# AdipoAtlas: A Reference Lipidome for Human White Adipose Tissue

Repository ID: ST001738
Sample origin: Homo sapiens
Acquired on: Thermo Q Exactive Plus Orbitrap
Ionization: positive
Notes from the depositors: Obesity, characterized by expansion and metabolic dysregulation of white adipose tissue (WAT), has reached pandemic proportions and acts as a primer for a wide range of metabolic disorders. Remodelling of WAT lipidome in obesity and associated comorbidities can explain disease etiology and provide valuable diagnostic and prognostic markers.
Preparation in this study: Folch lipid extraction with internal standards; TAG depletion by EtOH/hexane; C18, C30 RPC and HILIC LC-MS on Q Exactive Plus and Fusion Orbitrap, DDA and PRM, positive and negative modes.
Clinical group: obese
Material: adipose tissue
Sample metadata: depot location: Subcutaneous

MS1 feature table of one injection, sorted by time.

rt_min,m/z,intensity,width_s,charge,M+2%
0.96,218.920,5.0e6,5,-,-
0.96,352.898,4.4e6,5,-,-
0.96,650.396,3.9e6,8,2,-
0.96,474.291,2.7e6,8,-,-
0.96,317.143,2.3e6,8,-,-
0.96,518.819,2.1e6,7,2,-
0.96,556.860,2.1e6,5,-,-
0.96,624.847,1.5e6,4,-,-
0.96,608.847,1.5e6,5,2,-
0.96,527.661,1.5e6,7,3,-
0.96,525.307,1.5e6,7,2,-
0.96,243.942,1.5e6,6,-,-
0.96,354.895,1.5e6,5,-,-
0.96,422.882,1.4e6,5,-,-
0.96,630.861,1.4e6,5,2,-
0.96,185.065,1.3e6,8,-,-
0.96,408.252,1.3e6,7,2,-
0.96,355.722,1.2e6,8,-,-
0.96,459.267,1.2e6,7,2,-
0.96,692.835,1.1e6,5,-,-
0.96,591.346,1.1e6,9,-,-
0.96,363.162,1.0e6,6,-,-
0.96,674.886,8.9e5,4,2,-
0.96,485.287,8.7e5,6,3,-
0.96,379.916,7.6e5,4,-,-
0.96,410.856,7.4e5,3,-,-
0.96,315.204,7.3e5,7,-,-
0.96,549.798,5.9e5,2,-,-
0.96,399.739,5.8e5,8,-,-
0.97,540.330,5.2e6,8,2,-
0.97,606.370,5.2e6,8,2,-
0.97,420.885,4.6e6,5,-,-
0.97,634.876,4.0e6,5,1,-
0.97,136.048,3.9e6,9,-,-
0.97,488.873,3.1e6,4,-,-
0.97,236.072,2.8e6,7,-,-
0.97,483.635,2.6e6,8,3,-
0.97,346.222,2.2e6,8,1,-
0.97,132.077,2.0e6,10,-,-
0.97,284.910,1.8e6,5,-,-
0.97,716.435,1.7e6,5,2,-
0.97,586.834,1.7e6,5,2,-
0.97,520.795,1.5e6,4,2,-
0.97,564.821,1.5e6,5,2,-
0.97,454.284,1.5e6,7,3,-
0.97,433.205,1.1e6,6,-,-
0.97,499.962,1.1e6,4,3,-
0.97,368.720,1.1e6,9,2,-
0.97,481.281,1.1e6,9,-,-
0.97,350.196,1.1e6,8,-,-
0.97,379.711,1.1e6,5,2,-
0.97,405.196,9.3e5,7,-,-
0.97,455.936,9.3e5,4,-,-
0.97,760.822,9.0e5,5,-,-
0.97,557.012,8.9e5,5,-,-
0.97,454.756,8.4e5,5,-,-
0.97,906.826,8.2e5,5,-,-
0.97,509.312,7.2e5,9,-,-
0.97,447.904,7.1e5,4,-,-
0.97,469.628,6.8e5,8,-,-
0.97,164.128,6.6e5,8,-,-
0.97,828.809,6.5e5,6,-,-
0.97,415.241,6.3e5,8,2,-
0.97,441.260,6.2e5,4,-,-
0.97,154.098,6.1e5,9,-,-
0.97,558.857,5.9e5,5,-,-
0.98,584.357,5.7e6,8,2,-
0.98,628.383,5.0e6,8,2,-
0.98,377.233,4.7e6,9,2,-
0.98,604.354,4.1e6,9,1,-
0.98,421.259,3.6e6,8,2,-
0.98,496.304,3.5e6,7,2,-
0.98,246.206,3.4e6,8,1,-
0.98,702.863,2.8e6,5,-,-
0.98,443.273,2.6e6,8,2,-
0.98,140.105,2.5e6,6,-,-
0.98,357.236,2.4e6,8,2,-
0.98,402.233,2.2e6,9,1,-
0.98,155.054,2.2e6,10,-,-
0.98,452.278,2.0e6,8,2,-
0.98,379.249,2.0e6,8,2,-
0.98,770.851,2.0e6,4,-,-
0.98,468.959,1.9e6,9,-,-
0.98,132.102,1.9e6,11,-,-
0.98,273.117,1.9e6,9,-,-
0.98,498.645,1.8e6,8,-,-
0.98,446.260,1.7e6,9,-,-
0.98,384.223,1.6e6,10,-,-
0.98,302.196,1.6e6,8,-,-
0.98,401.262,1.5e6,8,-,-
0.98,513.320,1.5e6,8,3,-
0.98,652.873,1.3e6,5,2,-
0.98,542.808,1.2e6,5,2,-
0.98,333.207,1.2e6,10,-,-
0.98,357.698,1.2e6,6,-,-
0.98,521.257,1.2e6,5,-,-
0.98,503.294,1.1e6,9,-,-
0.98,838.838,1.1e6,5,-,-
0.98,401.724,1.1e6,4,-,-
0.98,542.337,1.0e6,8,3,-
0.98,194.118,1.0e6,6,-,-
0.98,470.611,9.9e5,7,3,-
0.98,609.309,9.3e5,5,-,-
0.98,565.283,9.2e5,6,-,-
0.98,445.750,8.8e5,4,-,-
0.98,300.700,8.3e5,10,-,-
0.98,476.769,8.2e5,5,2,-
0.98,514.637,8.0e5,4,3,-
0.98,635.372,8.0e5,7,2,-
0.98,407.189,7.9e5,7,-,-
0.98,367.208,7.7e5,9,-,-
0.98,323.181,7.0e5,9,-,-
0.98,613.861,6.9e5,7,-,-
0.98,121.040,6.6e5,10,-,-
0.98,525.289,6.3e5,6,-,-
0.98,432.743,6.1e5,4,-,-
0.98,622.365,5.9e5,8,-,-
0.98,696.438,5.9e5,9,-,-
0.98,359.713,5.8e5,5,-,-
0.99,399.246,4.8e6,8,2,-
0.99,520.333,4.6e6,9,1,-
0.99,518.317,4.4e6,8,1,-
0.99,560.328,4.3e6,8,1,-
0.99,305.157,4.3e6,6,1,-
0.99,516.302,3.9e6,9,1,-
0.99,472.275,3.3e6,9,1,-
0.99,231.084,3.2e6,9,-,-
0.99,319.136,2.3e6,6,-,-
0.99,672.910,2.2e6,8,-,-
0.99,349.183,2.0e6,6,-,-
0.99,361.169,1.9e6,8,-,-
0.99,430.265,1.6e6,9,2,-
0.99,465.286,1.5e6,8,2,-
0.99,346.707,1.5e6,10,2,-
0.99,474.793,1.4e6,7,2,-
0.99,327.201,1.3e6,9,-,-
0.99,393.209,1.3e6,6,-,-
0.99,487.299,1.3e6,8,2,-
0.99,736.432,1.2e6,7,1,-
0.99,569.333,1.1e6,9,2,-
0.99,599.390,1.1e6,8,-,-
0.99,386.238,1.0e6,9,-,-
0.99,345.152,1.0e6,7,-,-
0.99,389.178,1.0e6,4,-,-
0.99,181.010,1.0e6,8,-,-
0.99,477.231,9.9e5,7,-,-
0.99,178.134,9.7e5,8,-,-
0.99,139.050,9.4e5,10,-,-
0.99,301.126,9.1e5,8,-,-
0.99,242.926,9.1e5,6,-,-
0.99,534.313,8.9e5,9,-,-
0.99,499.285,8.8e5,5,-,-
0.99,547.822,8.7e5,8,-,-
0.99,423.737,8.7e5,5,-,-
0.99,653.336,8.4e5,4,-,-
0.99,144.102,8.3e5,9,-,-
0.99,324.694,8.1e5,8,-,-
0.99,335.685,7.9e5,5,-,-
0.99,673.412,7.8e5,8,-,-
0.99,569.315,7.8e5,4,-,-
0.99,210.050,7.7e5,6,-,-
0.99,578.339,7.5e5,9,-,-
0.99,235.173,7.5e5,9,-,-
0.99,738.448,7.3e5,7,2,-
0.99,352.232,7.1e5,12,-,-
0.99,153.066,7.1e5,12,-,-
0.99,134.118,6.7e5,9,-,-
0.99,445.288,6.7e5,8,-,-
0.99,100.113,6.5e5,9,-,-
0.99,780.459,6.1e5,7,-,-
0.99,449.222,5.9e5,4,-,-
1.00,476.307,5.7e6,8,1,-
1.00,564.359,3.6e6,10,1,-
1.00,275.110,3.6e6,7,1,-
1.00,648.380,3.5e6,7,1,-
1.00,314.181,3.1e6,10,1,-
1.00,608.385,2.9e6,8,1,-
1.00,104.107,2.3e6,8,-,-
1.00,692.406,2.0e6,8,1,-
1.00,694.422,2.0e6,7,2,-
1.00,652.412,1.4e6,7,1,-
1.00,490.286,1.3e6,7,-,-
1.00,326.709,1.1e6,9,-,-
1.00,237.187,1.0e6,3,-,-
1.00,437.254,1.0e6,8,2,-
1.00,176.066,1.0e6,8,-,-
1.00,171.063,9.3e5,9,-,-
1.00,154.984,8.4e5,7,-,-
1.00,481.262,7.9e5,6,-,-
1.00,696.899,6.5e5,4,-,-
1.00,481.782,6.5e5,7,-,-
1.00,467.301,6.2e5,4,-,-
1.01,256.175,5.2e6,9,-,-
1.01,283.175,4.6e6,9,1,-
1.01,355.220,3.5e6,9,-,-
1.01,358.207,2.9e6,9,1,-
1.01,335.223,2.2e6,9,2,-
1.01,162.113,1.9e6,7,-,-
1.01,249.225,1.2e6,9,-,-
1.01,229.155,1.2e6,8,-,-
1.01,221.170,1.1e6,7,-,-
1.01,437.236,9.8e5,6,-,-
1.01,340.197,9.2e5,9,-,-
1.01,348.723,9.0e5,9,-,-
1.01,337.700,5.9e5,5,-,-
1.01,140.068,5.7e5,7,-,-
1.01,149.129,4.8e6,8,1,-
1.01,129.052,4.0e6,8,-,-
1.01,204.123,2.8e6,9,-,-
1.01,428.249,2.3e6,9,-,-
1.01,135.003,2.0e6,7,-,-
1.01,270.155,1.7e6,10,-,-
1.01,212.149,1.4e6,8,-,-
1.01,245.100,1.3e6,8,-,-
1.01,270.978,1.2e6,5,-,-
1.01,297.154,1.1e6,10,-,-
1.01,170.190,9.4e5,7,-,-
1.01,177.112,6.9e5,9,-,-
1.01,557.346,6.7e5,8,-,-
1.01,528.330,6.6e5,10,-,-
1.01,185.129,5.7e5,12,-,-
1.02,228.121,3.3e6,11,-,-
1.02,257.162,3.3e6,7,1,-
1.02,272.186,2.1e6,9,1,-
1.02,340.260,1.6e6,10,-,-
1.02,235.174,1.5e6,5,-,-
1.02,106.087,9.8e5,10,-,-
1.02,257.099,8.0e5,8,-,-
1.02,416.249,7.6e5,7,-,-
1.02,235.189,7.5e5,5,-,-
1.02,231.120,7.4e5,5,-,-
1.02,288.922,6.5e5,10,-,-
1.02,333.709,6.4e5,8,-,-
1.02,370.735,6.2e5,7,-,-
1.02,574.307,6.1e5,8,-,-
1.02,289.126,6.1e5,7,-,-
1.02,171.169,5.9e5,8,-,-
1.03,243.183,3.0e6,9,2,-
1.03,348.210,2.8e6,9,1,-
1.03,265.204,2.7e6,9,2,-
1.03,235.238,1.5e6,7,-,-
1.03,240.144,1.1e6,8,-,-
1.03,423.275,1.1e6,9,2,-
1.03,485.359,1.1e6,7,-,-
1.03,453.344,1.0e6,11,-,-
1.03,529.400,9.7e5,7,-,-
1.03,194.118,8.3e5,9,-,-
1.03,150.105,7.9e5,9,-,-
1.03,201.073,7.3e5,6,-,-
1.03,401.764,6.2e5,8,-,-
1.03,257.179,6.2e5,7,-,-
1.03,267.144,6.0e5,8,-,-
1.04,253.128,1.8e6,11,-,-
1.04,358.201,1.7e6,8,1,-
1.04,235.187,1.3e6,6,-,-
1.04,372.223,1.0e6,7,-,-
1.04,268.106,7.4e5,8,-,-
1.04,460.254,6.4e5,8,-,-
1.04,130.159,5.8e5,12,-,-
1.05,116.071,1.1e6,13,-,-
1.05,181.963,9.4e5,7,-,-
1.05,224.128,7.3e5,13,-,-
1.06,284.170,1.6e6,9,-,-
1.06,328.197,1.1e6,8,-,-
1.06,129.102,1.0e6,15,-,-
1.06,122.097,5.8e5,13,-,-
1.07,246.124,1.8e6,10,1,-
1.07,380.169,1.8e6,11,1,-
1.07,179.965,1.7e6,8,-,-
1.07,209.102,1.3e6,10,-,-
1.07,130.086,8.2e5,12,-,-
1.07,214.948,6.6e5,7,-,-
1.07,120.081,6.2e5,12,-,-
1.08,168.123,2.5e6,10,-,-
1.08,223.118,2.5e6,9,1,-
1.08,236.178,1.9e6,8,-,-
1.08,166.086,1.6e6,12,-,-
1.08,209.138,1.5e6,9,-,-
1.08,206.139,1.0e6,13,-,-
1.08,179.091,1.0e6,8,-,-
1.08,238.099,8.7e5,8,-,-
1.08,254.090,6.8e5,8,-,-
1.08,225.110,2.4e6,12,1,-
1.08,296.170,1.9e6,9,-,-
1.08,172.097,1.2e6,11,-,-
1.08,195.088,1.1e6,11,-,-
1.09,430.244,2.5e6,6,1,-
1.09,357.215,1.1e6,5,2,-
1.09,117.055,6.0e5,9,-,-
1.10,227.175,2.0e6,11,-,-
1.10,283.152,1.5e6,11,1,-
1.10,223.094,1.2e6,10,-,-
1.10,216.067,7.8e5,8,-,-
1.11,218.129,4.9e6,8,1,-
1.11,133.134,3.3e6,10,-,-
1.11,134.079,2.7e6,11,-,-
1.11,358.187,2.7e6,13,1,-
1.11,275.212,1.4e6,10,-,-
1.11,267.120,9.6e5,12,-,-
1.11,173.049,7.1e5,8,-,-
1.11,278.212,6.7e5,9,-,-
1.11,252.144,6.3e5,6,-,-
1.11,271.115,6.3e5,11,-,-
1.11,158.081,6.3e5,10,-,-
1.12,267.996,1.8e6,10,-,-
1.12,253.105,1.2e6,10,-,-
1.12,211.094,1.1e6,12,-,-
1.12,251.125,1.1e6,11,-,-
1.12,132.048,1.0e6,8,-,-
1.12,325.171,8.2e5,11,-,-
1.12,302.979,7.1e5,4,-,-
1.12,237.110,6.4e5,6,-,-
1.12,181.084,6.1e5,9,-,-
1.12,239.125,5.9e5,8,-,-
1.13,114.092,3.8e6,10,1,-
1.13,215.125,1.6e6,10,-,-
1.13,193.144,1.5e6,8,-,-
1.13,141.091,1.5e6,12,-,-
1.13,269.136,1.1e6,9,-,-
1.13,269.995,9.1e5,8,-,-
1.13,157.086,7.6e5,15,-,-
1.13,194.085,7.5e5,9,-,-
1.13,218.139,7.4e5,16,-,-
1.13,273.167,6.3e5,6,-,-
1.13,188.092,6.0e5,9,-,-
1.14,267.156,2.2e6,8,1,-
1.14,312.202,1.7e6,8,1,-
1.14,169.086,1.2e6,15,-,-
1.14,172.133,1.0e6,12,-,-
1.14,229.144,9.2e5,9,-,-
1.14,255.120,8.4e5,9,-,-
1.14,221.074,1.3e6,11,-,-
1.14,295.151,8.0e5,7,-,-
1.15,211.133,1.5e6,6,-,-
1.15,209.074,8.7e5,8,-,-
1.15,125.096,7.0e5,16,-,-
1.15,218.212,5.8e5,9,-,-
1.16,183.102,3.2e6,15,1,-
1.16,167.107,1.7e6,16,1,-
1.16,171.102,1.2e6,11,-,-
1.16,185.117,1.2e6,26,-,-
1.16,153.091,1.1e6,15,-,-
1.16,111.081,1.1e6,11,-,-
1.16,139.075,9.4e5,13,-,-
1.16,214.084,7.0e5,10,-,-
1.16,211.144,6.2e5,8,-,-
1.16,213.112,5.8e5,13,-,-
1.17,173.107,3.6e6,9,1,-
1.17,251.185,3.0e6,8,1,-
1.17,199.189,1.8e6,54,-,-
1.17,149.071,1.6e6,9,-,-
1.17,227.128,9.0e5,9,-,-
1.17,229.142,8.2e5,8,-,-
1.17,169.122,7.7e5,23,-,-
1.17,246.170,7.4e5,10,-,-
1.17,309.167,6.7e5,8,-,-
1.17,181.122,6.7e5,17,-,-
1.18,209.154,1.5e6,13,1,-
1.18,193.122,7.1e5,11,-,-
1.18,121.101,6.3e5,22,-,-
1.18,207.138,5.9e5,14,-,-
1.19,391.011,4.7e6,8,1,49
1.19,227.164,3.0e6,10,-,-
1.19,123.081,1.6e6,16,-,-
1.19,109.102,1.3e6,13,-,-
1.19,205.084,9.8e5,11,-,-
1.19,197.117,9.1e5,11,-,-
1.19,233.079,9.0e5,5,-,-
1.19,255.211,8.7e5,9,-,-
1.19,137.096,8.3e5,13,-,-
1.19,251.164,6.3e5,12,-,-
1.19,115.076,6.0e5,13,-,-
1.20,179.064,5.6e6,10,1,5
1.20,151.112,9.1e5,23,-,-
1.20,127.112,6.8e5,11,-,-
1.20,123.117,6.0e5,21,-,-
1.20,199.133,5.8e5,13,-,-
1.20,225.149,9.3e5,15,1,-
1.21,256.208,3.7e6,9,1,7
1.21,181.043,6.0e5,15,-,-
1.22,141.000,3.1e6,67,-,-
1.22,217.089,7.4e5,19,-,-
1.22,214.085,6.9e5,13,-,-
1.25,211.097,7.2e5,10,-,-
1.26,155.107,1.4e6,13,-,-
1.26,149.060,1.2e6,10,1,-
1.27,211.054,2.8e6,9,1,-
1.27,291.236,2.2e6,11,1,-
1.27,200.128,1.7e6,10,1,-
1.27,238.178,1.0e6,10,1,-
1.27,309.227,6.7e5,10,-,-
1.27,225.160,9.5e5,11,-,-
1.27,328.083,8.0e5,9,-,-
1.27,264.232,7.2e5,18,-,-
1.27,200.165,6.9e5,11,-,-
1.28,216.196,2.6e6,9,1,-
1.28,187.065,1.2e6,11,-,-
1.28,179.027,1.1e6,10,-,-
1.28,145.122,9.7e5,8,-,-
1.28,227.128,9.4e5,18,1,-
